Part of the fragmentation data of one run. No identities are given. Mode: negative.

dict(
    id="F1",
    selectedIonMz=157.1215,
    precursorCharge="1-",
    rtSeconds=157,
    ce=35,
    MZ=[79.955, 90.970, 113.059, 113.095, 116.070, 157.122],
    ab=[1, 6, 10, 2, 2, 100]
)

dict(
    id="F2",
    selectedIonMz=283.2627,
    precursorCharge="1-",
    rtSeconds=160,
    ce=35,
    MZ=[283.139, 283.197, 283.263],
    ab=[1, 1, 100]
)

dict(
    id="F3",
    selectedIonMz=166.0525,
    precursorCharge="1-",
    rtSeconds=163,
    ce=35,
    MZ=[56.071, 71.012, 81.033, 81.951, 81.959, 82.959, 96.043, 96.958, 106.868, 124.074, 125.022, 125.059, 125.095, 153.004],
    ab=[5, 10, 7, 100, 14, 12, 15, 9, 5, 8, 7, 6, 6, 16]
)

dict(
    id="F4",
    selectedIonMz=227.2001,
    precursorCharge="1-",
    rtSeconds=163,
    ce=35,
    MZ=[183.137, 209.165, 227.200],
    ab=[2, 1, 100]
)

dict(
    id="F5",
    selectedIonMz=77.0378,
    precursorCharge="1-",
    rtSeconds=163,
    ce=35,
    MZ=[55.058, 59.984],
    ab=[38, 100]
)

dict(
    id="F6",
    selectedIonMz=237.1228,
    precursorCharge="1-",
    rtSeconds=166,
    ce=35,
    MZ=[61.028, 79.956, 80.963, 81.010, 166.053, 167.056, 193.133, 209.058, 216.932, 237.123],
    ab=[1, 3, 1, 1, 46, 1, 15, 1, 1, 100]
)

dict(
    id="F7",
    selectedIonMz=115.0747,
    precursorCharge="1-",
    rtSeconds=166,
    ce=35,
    MZ=[63.986, 68.994, 71.012, 71.049, 72.043, 85.028, 115.075],
    ab=[2, 3, 49, 16, 2, 2, 100]
)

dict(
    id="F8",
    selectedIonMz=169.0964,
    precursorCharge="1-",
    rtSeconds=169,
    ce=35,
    MZ=[58.986, 71.012, 95.119, 96.958, 125.096, 142.122, 150.987, 152.107, 167.116, 169.096],
    ab=[2, 9, 2, 5, 10, 7, 7, 2, 2, 100]
)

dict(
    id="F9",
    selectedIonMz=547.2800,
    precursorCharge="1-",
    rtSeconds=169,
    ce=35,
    MZ=[53.921, 485.280],
    ab=[4, 100]
)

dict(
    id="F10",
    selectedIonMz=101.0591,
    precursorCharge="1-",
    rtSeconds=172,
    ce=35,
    MZ=[56.994, 57.033, 60.992, 73.028, 99.041, 101.059],
    ab=[75, 2, 39, 3, 3, 100]
)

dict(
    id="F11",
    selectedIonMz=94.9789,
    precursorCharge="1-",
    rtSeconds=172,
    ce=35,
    MZ=[76.968, 94.979],
    ab=[100, 85]
)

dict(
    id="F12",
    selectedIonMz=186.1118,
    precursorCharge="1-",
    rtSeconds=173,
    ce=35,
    MZ=[87.043, 97.064, 114.956, 115.960, 125.095, 137.939, 142.122, 143.070, 143.107, 143.117, 186.112],
    ab=[6, 6, 3, 11, 100, 5, 5, 3, 3, 5, 73]
)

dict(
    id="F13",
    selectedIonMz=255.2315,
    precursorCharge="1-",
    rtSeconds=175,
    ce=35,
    MZ=[255.112, 255.231, 255.287, 255.337],
    ab=[1, 100, 1, 1]
)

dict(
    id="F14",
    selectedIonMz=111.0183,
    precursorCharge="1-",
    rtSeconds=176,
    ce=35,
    MZ=[67.017, 83.998, 90.973, 111.018],
    ab=[14, 3, 4, 100]
)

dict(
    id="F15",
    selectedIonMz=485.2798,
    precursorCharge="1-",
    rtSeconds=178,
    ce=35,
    MZ=[53.918, 53.921, 485.280],
    ab=[1, 5, 100]
)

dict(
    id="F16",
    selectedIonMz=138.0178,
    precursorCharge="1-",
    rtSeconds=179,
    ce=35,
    MZ=[79.956, 94.028, 95.031, 108.020, 111.936, 123.031, 138.018],
    ab=[2, 100, 3, 4, 16, 35, 50]
)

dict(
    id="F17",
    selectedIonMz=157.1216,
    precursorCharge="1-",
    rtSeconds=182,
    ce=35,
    MZ=[86.059, 90.970, 95.049, 112.039, 113.059, 113.095, 114.054, 157.122],
    ab=[2, 7, 2, 4, 7, 2, 2, 100]
)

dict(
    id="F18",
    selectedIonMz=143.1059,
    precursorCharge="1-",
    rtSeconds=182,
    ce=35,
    MZ=[57.033, 73.028, 78.998, 83.049, 99.043, 99.080, 99.924, 100.021, 100.039, 136.129, 143.106],
    ab=[2, 2, 4, 2, 11, 3, 8, 3, 4, 2, 100]
)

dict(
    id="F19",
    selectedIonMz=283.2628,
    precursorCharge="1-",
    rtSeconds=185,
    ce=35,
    MZ=[283.140, 283.263, 283.329],
    ab=[1, 100, 1]
)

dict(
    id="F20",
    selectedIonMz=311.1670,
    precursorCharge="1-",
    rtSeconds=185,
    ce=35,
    MZ=[111.018, 151.857, 166.052, 169.181, 183.010, 311.167],
    ab=[2, 1, 2, 1, 8, 100]
)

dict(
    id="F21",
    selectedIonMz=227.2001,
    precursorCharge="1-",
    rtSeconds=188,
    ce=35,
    MZ=[73.028, 94.028, 111.018, 183.137, 227.200],
    ab=[1, 1, 12, 1, 100]
)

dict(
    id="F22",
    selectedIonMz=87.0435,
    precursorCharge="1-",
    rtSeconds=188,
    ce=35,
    MZ=[67.962, 69.091, 79.102, 87.043],
    ab=[1, 1, 1, 100]
)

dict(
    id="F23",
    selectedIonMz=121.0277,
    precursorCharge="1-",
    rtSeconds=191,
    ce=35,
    MZ=[52.026, 77.038, 93.033, 121.028],
    ab=[1, 2, 4, 100]
)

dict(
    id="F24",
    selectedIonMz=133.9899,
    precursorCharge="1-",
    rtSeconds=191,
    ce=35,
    MZ=[80.943, 80.963, 107.035, 133.990],
    ab=[2, 100, 6, 26]
)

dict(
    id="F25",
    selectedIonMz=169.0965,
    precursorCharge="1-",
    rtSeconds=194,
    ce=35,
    MZ=[71.012, 76.098, 97.065, 125.059, 125.095, 142.122, 150.987, 169.096],
    ab=[8, 3, 3, 9, 12, 5, 9, 100]
)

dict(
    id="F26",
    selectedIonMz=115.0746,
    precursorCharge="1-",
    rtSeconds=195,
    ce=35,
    MZ=[56.938, 59.012, 68.994, 71.012, 71.049, 87.055, 97.028, 115.075],
    ab=[3, 9, 11, 100, 49, 5, 8, 99]
)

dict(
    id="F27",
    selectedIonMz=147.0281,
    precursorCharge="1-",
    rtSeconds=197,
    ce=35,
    MZ=[59.012, 85.028, 101.059, 105.850, 147.028],
    ab=[54, 33, 45, 31, 100]
)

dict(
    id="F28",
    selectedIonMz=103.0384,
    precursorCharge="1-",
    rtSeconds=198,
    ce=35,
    MZ=[57.033, 59.012, 59.023, 59.049, 60.007, 73.028, 85.028, 101.023, 103.038],
    ab=[50, 9, 2, 1, 8, 1, 3, 2, 100]
)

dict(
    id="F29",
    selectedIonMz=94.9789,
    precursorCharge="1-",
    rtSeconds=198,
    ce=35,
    MZ=[76.968, 94.979],
    ab=[100, 79]
)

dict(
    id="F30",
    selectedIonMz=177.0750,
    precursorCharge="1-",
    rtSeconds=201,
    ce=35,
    MZ=[65.997, 70.104, 79.955, 108.044, 135.018, 136.039, 149.000],
    ab=[48, 15, 26, 25, 100, 48, 43]
)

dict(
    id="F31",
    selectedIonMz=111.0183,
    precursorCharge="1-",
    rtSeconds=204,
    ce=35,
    MZ=[67.017, 68.013, 111.018],
    ab=[3, 1, 100]
)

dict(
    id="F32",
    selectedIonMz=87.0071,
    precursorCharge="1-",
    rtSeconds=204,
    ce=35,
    MZ=[59.012, 81.022, 87.007],
    ab=[9, 4, 100]
)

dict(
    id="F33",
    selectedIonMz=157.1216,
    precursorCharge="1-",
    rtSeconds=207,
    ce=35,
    MZ=[59.012, 73.076, 90.970, 95.048, 113.059, 157.122],
    ab=[2, 2, 9, 2, 11, 100]
)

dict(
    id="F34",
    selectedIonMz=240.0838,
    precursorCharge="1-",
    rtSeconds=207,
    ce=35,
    MZ=[71.049, 88.039, 98.021, 99.044, 116.033, 126.091, 138.015, 166.010, 182.078, 192.062, 208.058, 210.074, 224.026, 240.084],
    ab=[3, 3, 3, 3, 4, 4, 100, 14, 17, 12, 6, 5, 3, 12]
)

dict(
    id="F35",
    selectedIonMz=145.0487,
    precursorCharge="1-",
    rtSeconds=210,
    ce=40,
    MZ=[59.012, 61.987, 70.028, 71.049, 76.959, 85.028, 87.007, 101.059],
    ab=[100, 26, 42, 32, 29, 32, 44, 45]
)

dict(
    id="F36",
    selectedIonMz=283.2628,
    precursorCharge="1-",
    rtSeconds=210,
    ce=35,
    MZ=[166.053, 283.263],
    ab=[1, 100]
)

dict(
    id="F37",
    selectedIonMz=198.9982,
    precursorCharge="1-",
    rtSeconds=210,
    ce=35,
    MZ=[58.992, 68.994, 114.054, 128.995, 130.991, 146.986, 155.106, 181.133],
    ab=[18, 22, 3, 100, 2, 14, 3, 29]
)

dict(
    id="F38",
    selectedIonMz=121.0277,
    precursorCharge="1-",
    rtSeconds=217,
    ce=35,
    MZ=[93.033, 108.020, 121.028],
    ab=[5, 2, 100]
)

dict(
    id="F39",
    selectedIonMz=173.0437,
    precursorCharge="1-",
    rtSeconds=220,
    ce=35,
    MZ=[59.013, 73.028, 87.007, 111.043, 111.080, 127.110, 129.054, 154.946, 155.946],
    ab=[6, 5, 6, 17, 8, 6, 9, 100, 7]
)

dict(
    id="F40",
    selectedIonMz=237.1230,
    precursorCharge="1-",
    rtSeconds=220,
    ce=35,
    MZ=[79.956, 121.086, 139.872, 165.997, 166.052, 191.117, 193.133, 204.215, 214.098, 237.123],
    ab=[2, 1, 1, 1, 50, 2, 16, 1, 1, 100]
)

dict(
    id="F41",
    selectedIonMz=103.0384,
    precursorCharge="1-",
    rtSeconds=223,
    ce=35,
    MZ=[57.033, 59.012, 60.008, 103.038],
    ab=[6, 100, 3, 31]
)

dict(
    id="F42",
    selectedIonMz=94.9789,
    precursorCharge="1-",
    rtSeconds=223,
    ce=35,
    MZ=[62.963, 76.968, 94.979],
    ab=[2, 100, 83]
)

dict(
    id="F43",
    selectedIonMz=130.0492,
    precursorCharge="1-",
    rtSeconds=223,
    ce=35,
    MZ=[58.028, 85.064, 86.023, 87.043, 88.039, 89.042, 130.049],
    ab=[6, 4, 5, 4, 100, 4, 11]
)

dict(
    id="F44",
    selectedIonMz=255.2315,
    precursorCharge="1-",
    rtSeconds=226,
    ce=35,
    MZ=[153.990, 255.232],
    ab=[1, 100]
)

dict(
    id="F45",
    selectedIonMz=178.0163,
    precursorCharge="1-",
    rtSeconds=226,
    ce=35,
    MZ=[60.991, 70.028, 79.956, 80.943, 80.963, 94.979, 106.979, 114.054, 121.990, 133.990, 148.999, 150.021, 178.016],
    ab=[1, 11, 10, 1, 27, 1, 12, 1, 3, 2, 2, 13, 100]
)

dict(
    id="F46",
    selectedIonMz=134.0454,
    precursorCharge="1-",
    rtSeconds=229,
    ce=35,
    MZ=[80.963, 90.969, 92.024, 107.035, 134.045],
    ab=[3, 1, 2, 10, 100]
)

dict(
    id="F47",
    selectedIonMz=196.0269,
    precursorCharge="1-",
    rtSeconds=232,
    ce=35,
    MZ=[61.986, 79.955, 80.963, 88.039, 106.979, 124.006, 152.001, 196.027],
    ab=[1, 7, 3, 2, 7, 42, 27, 100]
)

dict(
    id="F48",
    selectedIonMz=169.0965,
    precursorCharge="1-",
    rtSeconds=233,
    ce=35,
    MZ=[54.892, 64.914, 71.012, 71.883, 81.952, 82.028, 125.095, 134.046, 142.122, 152.107, 169.096],
    ab=[2, 2, 9, 2, 3, 4, 31, 4, 6, 3, 100]
)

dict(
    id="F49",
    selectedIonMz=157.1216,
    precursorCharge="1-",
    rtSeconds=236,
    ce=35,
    MZ=[90.970, 97.064, 107.887, 113.059, 128.033, 139.047, 157.122],
    ab=[8, 3, 2, 18, 2, 2, 100]
)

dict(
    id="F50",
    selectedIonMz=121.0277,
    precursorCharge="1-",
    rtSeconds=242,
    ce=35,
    MZ=[58.940, 64.090, 93.033, 108.020, 121.028],
    ab=[1, 1, 9, 2, 100]
)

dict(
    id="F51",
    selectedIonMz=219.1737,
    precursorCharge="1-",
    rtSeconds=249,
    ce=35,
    MZ=[88.039, 89.042, 146.081, 147.084, 157.075, 219.174],
    ab=[3, 1, 1, 2, 3, 100]
)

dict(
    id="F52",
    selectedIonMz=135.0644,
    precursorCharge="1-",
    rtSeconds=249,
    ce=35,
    MZ=[55.017, 69.033, 71.012, 85.028, 87.043, 87.065, 88.047, 92.024, 109.940, 135.064],
    ab=[5, 9, 7, 16, 100, 2, 3, 4, 12, 14]
)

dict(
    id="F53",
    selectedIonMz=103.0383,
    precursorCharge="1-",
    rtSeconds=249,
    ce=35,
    MZ=[57.033, 59.012, 60.008, 73.028, 103.038],
    ab=[7, 100, 5, 79, 40]
)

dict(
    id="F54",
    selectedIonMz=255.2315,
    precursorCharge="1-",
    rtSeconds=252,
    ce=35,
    MZ=[166.053, 255.231],
    ab=[1, 100]
)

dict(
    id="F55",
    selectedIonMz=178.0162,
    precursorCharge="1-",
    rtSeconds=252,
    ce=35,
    MZ=[60.991, 70.028, 79.956, 80.943, 80.963, 94.979, 106.979, 114.054, 121.990, 133.990, 148.999, 150.021, 178.016],
    ab=[1, 12, 10, 1, 27, 1, 13, 2, 2, 2, 1, 13, 100]
)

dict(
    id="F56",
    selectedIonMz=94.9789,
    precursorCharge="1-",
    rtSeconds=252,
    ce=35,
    MZ=[76.968, 94.979],
    ab=[100, 87]
)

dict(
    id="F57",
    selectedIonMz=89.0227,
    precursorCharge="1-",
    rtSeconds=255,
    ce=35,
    MZ=[71.012, 72.991, 87.007, 89.023],
    ab=[3, 1, 2, 100]
)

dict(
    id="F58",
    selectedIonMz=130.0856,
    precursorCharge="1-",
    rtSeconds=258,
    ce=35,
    MZ=[88.039, 130.085],
    ab=[1, 100]
)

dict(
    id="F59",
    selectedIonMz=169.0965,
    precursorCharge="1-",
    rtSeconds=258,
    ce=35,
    MZ=[71.012, 76.101, 76.901, 82.028, 109.891, 125.095, 130.086, 142.122, 169.097],
    ab=[5, 2, 2, 2, 2, 13, 5, 5, 100]
)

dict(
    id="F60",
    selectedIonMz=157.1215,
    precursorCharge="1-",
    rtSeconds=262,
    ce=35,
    MZ=[59.012, 90.970, 113.059, 126.998, 134.022, 157.122],
    ab=[11, 9, 17, 2, 14, 100]
)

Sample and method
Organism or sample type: Mus musculus
Instrument: Thermo Q Exactive Orbitrap
Material: fetal heart
Genotype: Akita diabetic dam
Treatment: 13C-glucose infusion of dam for 3 hours
Time: embryonic day 12
Health: diabetic pregnancy (hyperglycemic)
Run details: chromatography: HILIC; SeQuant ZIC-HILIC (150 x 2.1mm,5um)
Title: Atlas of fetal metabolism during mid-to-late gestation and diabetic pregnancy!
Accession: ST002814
